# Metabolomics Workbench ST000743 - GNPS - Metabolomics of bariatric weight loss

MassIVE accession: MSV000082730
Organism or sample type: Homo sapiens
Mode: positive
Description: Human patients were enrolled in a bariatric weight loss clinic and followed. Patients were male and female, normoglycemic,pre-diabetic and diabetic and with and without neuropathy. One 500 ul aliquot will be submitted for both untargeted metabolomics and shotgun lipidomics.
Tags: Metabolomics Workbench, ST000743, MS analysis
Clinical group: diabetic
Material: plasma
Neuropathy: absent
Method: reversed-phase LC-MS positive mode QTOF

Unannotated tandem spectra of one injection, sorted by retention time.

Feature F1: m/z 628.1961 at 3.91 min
ms2 = {73.048: 20, 207.030: 48, 223.064: 235, 241.076: 42, 267.000: 160, 281.053: 176, 297.083: 66, 341.017: 164, 355.070: 946, 371.101: 999, 389.113: 23, 429.089: 151, 445.121: 332, 593.163: 115, 611.174: 34, 628.197: 875}

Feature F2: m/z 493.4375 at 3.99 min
ms2 = {59.062: 146, 60.080: 21, 102.128: 999, 103.085: 122, 103.131: 313, 149.023: 26, 150.024: 46, 173.089: 24, 377.075: 28, 392.286: 67, 433.153: 30, 475.414: 34, 476.310: 55}

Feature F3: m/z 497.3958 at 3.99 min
ms2 = {59.062: 176, 88.115: 20, 184.075: 11, 219.112: 16, 261.044: 15, 284.180: 14, 377.135: 65, 409.412: 22, 413.261: 34, 415.266: 36, 415.288: 49, 433.444: 12, 437.312: 58, 444.325: 12, 444.396: 25, 447.410: 29, 462.387: 30, 479.425: 18, 480.377: 6, 497.396: 999}

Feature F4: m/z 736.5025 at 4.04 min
ms2 = {59.062: 20, 88.112: 7, 393.285: 9, 413.261: 93, 458.371: 64, 594.330: 23, 618.169: 23, 634.365: 6, 654.387: 24, 676.391: 50, 695.390: 18, 695.420: 12, 701.568: 12, 736.511: 999}

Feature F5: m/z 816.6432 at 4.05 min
ms2 = {133.087: 6, 177.114: 13, 184.074: 43, 716.486: 9, 756.368: 6, 758.594: 30, 772.391: 6, 781.571: 16, 798.549: 6, 798.586: 12, 799.582: 20, 799.617: 41, 799.636: 32, 816.644: 999}

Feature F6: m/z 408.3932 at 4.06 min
ms2 = {57.072: 20, 71.086: 37, 113.131: 39, 149.023: 999, 167.033: 202, 261.147: 32, 279.158: 104, 391.284: 687}

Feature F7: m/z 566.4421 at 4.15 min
ms2 = {88.113: 72, 135.118: 22, 147.116: 42, 175.148: 25, 203.179: 21, 247.242: 20, 259.242: 21, 287.261: 28, 369.356: 999, 513.432: 54, 531.434: 60, 531.455: 21, 549.345: 36, 549.418: 22, 549.444: 59, 549.464: 43}

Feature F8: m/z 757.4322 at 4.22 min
ms2 = {59.062: 25, 184.073: 31, 185.079: 9, 219.175: 20, 367.179: 9, 367.240: 103, 631.238: 23, 653.368: 23, 653.383: 79, 697.250: 18, 697.391: 107, 697.416: 56, 697.463: 30, 697.506: 24, 698.154: 24, 699.388: 24, 713.266: 49, 722.541: 24, 739.564: 25, 757.435: 999}

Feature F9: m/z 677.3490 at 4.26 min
ms2 = {59.063: 72, 343.175: 7, 579.538: 22, 581.456: 5, 616.168: 9, 617.183: 148, 617.420: 68, 619.384: 11, 619.413: 12, 677.352: 999}

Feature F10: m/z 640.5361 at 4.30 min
ms2 = {59.061: 9, 85.099: 5, 89.062: 5, 133.087: 15, 177.110: 11, 219.174: 81, 220.178: 55, 221.132: 7, 277.213: 8, 295.238: 6, 301.148: 11, 341.337: 6, 341.345: 8, 371.229: 13, 385.374: 15, 447.425: 20, 535.469: 5, 573.481: 7, 579.483: 5, 580.362: 11, 587.450: 5, 587.511: 8, 595.314: 7, 599.423: 52, 599.455: 32, 602.426: 10, 604.439: 167, 605.506: 23, 622.429: 6, 623.426: 15, 623.450: 23, 623.506: 133, 623.544: 17, 640.541: 999}

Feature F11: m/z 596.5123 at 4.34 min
ms2 = {89.061: 14, 133.086: 30, 177.110: 16, 245.225: 21, 263.237: 28, 279.232: 23, 281.247: 24, 327.209: 17, 385.381: 13, 445.393: 15, 479.464: 13, 497.468: 18, 515.480: 98, 525.470: 54, 533.495: 39, 543.480: 298, 561.490: 529, 579.401: 31, 579.494: 629, 596.513: 999}

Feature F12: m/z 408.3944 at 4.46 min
ms2 = {71.087: 31, 113.132: 36, 149.023: 999, 167.034: 141, 261.151: 36, 279.159: 111, 391.285: 737, 408.395: 44}

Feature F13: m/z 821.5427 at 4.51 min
ms2 = {219.175: 89, 350.173: 216, 431.232: 14, 512.269: 14, 512.285: 12, 568.340: 216, 603.338: 16, 786.509: 562, 804.514: 94, 821.535: 999}

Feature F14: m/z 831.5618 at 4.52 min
ms2 = {219.173: 66, 231.175: 142, 301.133: 5, 413.270: 227, 439.290: 6, 441.300: 249, 460.143: 11, 484.209: 7, 516.215: 19, 572.256: 7, 572.276: 9, 572.517: 7, 695.520: 5, 724.435: 5, 771.276: 14, 771.419: 8, 771.451: 14, 771.486: 19, 781.763: 8, 787.400: 11, 796.534: 25, 813.608: 31, 814.551: 19, 814.597: 11, 831.571: 999}

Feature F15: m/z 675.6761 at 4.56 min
ms2 = {124.999: 64, 184.073: 999, 185.075: 286, 186.079: 146, 285.173: 61, 310.245: 35, 321.311: 34, 321.323: 62, 338.342: 845, 397.292: 182, 615.433: 106, 615.474: 35, 616.139: 40, 616.169: 114, 634.381: 40, 658.537: 87, 675.673: 345}

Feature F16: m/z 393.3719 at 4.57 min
ms2 = {57.073: 25, 71.087: 55, 72.090: 33, 109.102: 121, 113.131: 29, 115.083: 20, 121.026: 23, 122.032: 23, 149.023: 999, 150.026: 945, 151.028: 619, 167.033: 142, 168.037: 133, 169.037: 91, 206.092: 21, 279.162: 23, 280.166: 122, 281.167: 130, 332.989: 27, 348.333: 23, 393.374: 340}

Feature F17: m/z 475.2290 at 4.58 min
ms2 = {147.022: 77, 148.024: 29, 149.025: 21, 165.031: 23, 229.003: 25, 306.037: 23, 335.178: 32, 361.098: 22, 362.097: 37, 363.102: 65, 417.159: 65, 418.165: 295, 419.167: 999, 475.230: 722}

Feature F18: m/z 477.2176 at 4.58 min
ms2 = {159.080: 22, 193.040: 22, 213.165: 37, 215.143: 101, 223.052: 147, 243.174: 38, 271.206: 173, 279.115: 263, 305.035: 139, 335.178: 532, 361.097: 371, 417.161: 999, 477.218: 76}

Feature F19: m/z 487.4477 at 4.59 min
ms2 = {59.063: 300, 88.114: 92, 97.070: 58, 97.080: 135, 195.114: 82, 217.099: 115, 427.243: 445, 434.418: 163, 443.198: 41, 452.421: 42, 469.345: 297, 487.448: 999}

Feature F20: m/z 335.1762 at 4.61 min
ms2 = {57.074: 35, 123.079: 12, 128.963: 24, 149.023: 172, 213.141: 61, 213.163: 46, 214.955: 15, 215.142: 31, 223.055: 62, 227.080: 16, 243.184: 130, 256.962: 67, 269.204: 86, 271.215: 138, 275.021: 52, 279.121: 410, 281.140: 53, 283.148: 141, 335.178: 999}

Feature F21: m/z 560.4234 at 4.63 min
ms2 = {57.077: 11, 88.113: 209, 88.122: 28, 231.988: 23, 334.284: 55, 383.312: 37, 524.453: 77, 524.470: 34, 525.401: 34, 525.432: 17, 542.463: 87, 542.492: 52, 560.419: 999}

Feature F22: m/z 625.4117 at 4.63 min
ms2 = {119.084: 122, 217.136: 115, 223.053: 217, 224.053: 269, 225.062: 101, 242.198: 157, 271.197: 111, 280.119: 131, 281.119: 216, 338.177: 62, 338.201: 62, 339.186: 82, 401.072: 67, 435.165: 175, 437.166: 70, 453.117: 71, 456.125: 210, 457.117: 120, 457.141: 215, 505.360: 251, 509.159: 76, 509.186: 714, 511.184: 410, 512.197: 501, 513.162: 76, 513.194: 975, 565.214: 66, 565.251: 902, 567.251: 107, 568.247: 339, 568.295: 80, 569.258: 999, 590.507: 122, 608.541: 138, 621.308: 432, 621.356: 84}

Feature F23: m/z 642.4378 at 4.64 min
ms2 = {119.085: 20, 385.292: 46, 456.131: 26, 457.132: 30, 487.341: 28, 505.354: 80, 511.188: 20, 512.198: 93, 513.196: 109, 568.247: 42, 569.259: 112, 624.303: 29, 625.323: 999, 625.415: 120, 642.439: 117}

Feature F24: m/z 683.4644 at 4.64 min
ms2 = {223.052: 21, 279.115: 23, 280.120: 20, 335.177: 27, 336.181: 41, 337.185: 20, 454.126: 36, 455.126: 37, 509.191: 39, 510.190: 154, 511.191: 223, 566.255: 91, 567.255: 228, 621.309: 27, 622.311: 198, 623.319: 999}

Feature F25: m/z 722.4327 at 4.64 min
ms2 = {102.129: 287, 509.183: 75, 565.248: 51, 621.312: 856, 722.428: 999}

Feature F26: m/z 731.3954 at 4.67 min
ms2 = {111.058: 19, 111.092: 404, 184.073: 108, 339.267: 28, 414.303: 164, 463.321: 25, 509.175: 8, 565.263: 9, 599.449: 9, 621.290: 26, 621.312: 29, 621.348: 9, 643.317: 19, 646.320: 11, 696.551: 59, 713.479: 39, 713.501: 33, 713.565: 14, 714.569: 131, 714.600: 11, 731.395: 999}

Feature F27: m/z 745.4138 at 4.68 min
ms2 = {125.107: 421, 184.075: 135, 621.326: 31, 622.310: 21, 643.287: 291, 644.301: 999, 645.333: 31, 660.271: 53, 745.404: 585}

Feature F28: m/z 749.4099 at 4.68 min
ms2 = {87.056: 141, 128.116: 16, 128.951: 13, 129.052: 17, 129.102: 528, 129.138: 30, 184.071: 46, 509.179: 14, 621.296: 42, 621.318: 30, 643.299: 198, 708.227: 18, 708.247: 27, 719.280: 13, 719.302: 12, 749.408: 999}

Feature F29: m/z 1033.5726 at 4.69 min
ms2 = {413.266: 402, 643.294: 699, 1033.574: 999}

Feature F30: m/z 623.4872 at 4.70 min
ms2 = {215.143: 28, 216.147: 37, 223.052: 124, 224.054: 113, 225.059: 44, 271.206: 59, 272.208: 88, 273.213: 64, 279.114: 113, 280.118: 119, 281.119: 79, 335.176: 83, 336.180: 134, 337.183: 111, 398.062: 37, 399.067: 32, 434.156: 42, 435.161: 51, 453.122: 45, 454.126: 179, 455.130: 231, 509.189: 65, 510.190: 508, 511.192: 999, 566.251: 203, 567.255: 846, 621.331: 29}

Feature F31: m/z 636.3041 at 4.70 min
ms2 = {281.088: 73, 335.176: 40, 544.480: 152, 565.220: 206, 565.254: 412, 601.463: 266, 601.475: 159, 619.282: 108, 619.304: 162, 621.301: 999, 636.297: 519}

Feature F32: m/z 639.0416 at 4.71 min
ms2 = {223.051: 61, 224.055: 26, 271.206: 42, 272.209: 41, 279.115: 61, 280.118: 43, 335.177: 68, 336.181: 69, 397.062: 21, 453.124: 81, 454.128: 89, 509.186: 211, 510.190: 265, 565.249: 118, 566.252: 315, 621.312: 225, 622.315: 999}

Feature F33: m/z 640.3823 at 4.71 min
ms2 = {223.052: 27, 224.055: 25, 272.210: 26, 279.115: 27, 280.118: 34, 281.122: 21, 335.178: 28, 336.181: 45, 337.185: 39, 454.128: 51, 455.131: 62, 509.188: 30, 510.191: 133, 511.194: 252, 566.253: 86, 567.256: 280, 622.316: 69, 623.318: 999}

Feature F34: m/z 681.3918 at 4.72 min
ms2 = {215.143: 29, 223.052: 58, 271.206: 79, 279.115: 85, 335.178: 133, 397.061: 26, 453.125: 131, 509.186: 355, 565.249: 424, 619.329: 21, 621.311: 999, 622.321: 53}

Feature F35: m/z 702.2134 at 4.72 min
ms2 = {73.048: 11, 147.066: 15, 149.045: 12, 207.032: 24, 221.081: 17, 223.065: 106, 267.000: 74, 281.052: 115, 297.081: 84, 315.096: 27, 341.018: 205, 353.941: 11, 355.068: 456, 371.101: 475, 415.026: 10, 429.088: 338, 445.120: 336, 519.133: 33, 643.300: 170, 644.301: 276, 651.132: 13, 667.179: 95, 685.188: 28, 702.215: 999}

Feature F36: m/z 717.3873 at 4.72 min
ms2 = {86.100: 8, 96.917: 17, 97.077: 322, 184.073: 272, 643.290: 16, 659.255: 28, 699.585: 17, 717.383: 999}

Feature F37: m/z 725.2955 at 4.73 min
ms2 = {622.318: 41, 623.323: 42, 624.321: 70, 643.295: 999, 684.237: 109, 725.294: 549}

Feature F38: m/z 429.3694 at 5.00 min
ms2 = {59.062: 59, 137.094: 53, 165.091: 858, 205.124: 70, 362.358: 35, 376.262: 19, 380.354: 24, 383.336: 56, 411.303: 26, 412.288: 35, 412.345: 33, 412.390: 72, 427.866: 32, 429.375: 999}

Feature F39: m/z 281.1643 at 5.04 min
ms2 = {121.031: 34, 122.030: 49, 123.034: 28, 127.081: 21, 149.023: 522, 150.026: 873, 151.029: 999, 205.086: 35, 206.089: 99, 207.091: 193, 281.164: 271}

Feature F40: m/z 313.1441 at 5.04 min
ms2 = {59.065: 45, 65.037: 20, 91.053: 822, 121.100: 29, 149.022: 999, 205.086: 296, 239.065: 30, 239.078: 46, 295.210: 45, 313.145: 670}
